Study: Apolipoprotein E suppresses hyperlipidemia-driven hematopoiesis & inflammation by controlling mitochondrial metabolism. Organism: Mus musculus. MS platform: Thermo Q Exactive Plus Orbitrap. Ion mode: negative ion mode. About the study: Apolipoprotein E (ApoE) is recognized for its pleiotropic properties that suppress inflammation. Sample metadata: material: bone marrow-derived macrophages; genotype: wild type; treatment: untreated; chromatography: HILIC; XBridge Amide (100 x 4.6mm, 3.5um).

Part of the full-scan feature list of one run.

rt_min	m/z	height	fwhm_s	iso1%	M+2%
6.08	221.0670	1.1e5	46	-	-
6.08	249.0983	1.0e5	50	-	-
6.08	301.2025	9.7e4	92	-	-
6.08	163.8405	9.7e4	14	-	-
6.08	297.1016	9.6e4	99	-	-
6.08	247.1554	9.4e4	65	-	-
6.08	211.8273	9.2e4	33	-	-
6.08	152.9866	9.1e4	41	-	-
6.08	261.1710	8.8e4	58	-	-
6.08	267.1371	8.3e4	53	-	-
6.08	351.1124	7.7e4	101	-	-
6.08	400.1024	7.7e4	28	-	-
6.08	307.1406	6.9e4	27	-	-
6.08	289.1660	6.6e4	33	-	-
6.08	170.8336	6.5e4	14	-	-
6.08	120.0205	5.7e4	21	-	-
6.08	446.1912	5.6e4	12	-	-
6.11	263.0694	7.0e4	15	-	-
6.17	141.0114	1.1e5	85	-	-
6.17	139.1132	7.4e4	19	-	-
6.17	164.0026	6.5e4	22	-	-
6.17	170.0826	4.9e4	10	-	-
6.20	201.0772	1.0e6	67	-	-
6.20	292.0233	4.3e5	36	-	-
6.20	172.9582	4.1e5	92	-	-
6.20	113.0610	3.5e5	39	-	-
6.20	275.1139	2.9e5	43	-	-
6.20	233.1397	2.4e5	34	-	-
6.20	229.0720	2.4e5	63	-	-
6.20	398.1053	2.0e5	34	-	-
6.20	228.0963	2.0e5	36	-	-
6.20	524.2999	1.9e5	7	-	-
6.20	317.1614	1.5e5	40	-	-
6.20	114.0198	1.2e5	48	-	-
6.20	202.1089	1.2e5	28	-	-
6.20	281.1067	1.1e5	34	-	-
6.20	343.2135	1.1e5	24	-	-
6.20	204.1324	9.7e4	48	-	-
6.20	331.1405	8.9e4	60	-	-
6.20	123.0454	8.5e4	41	-	-
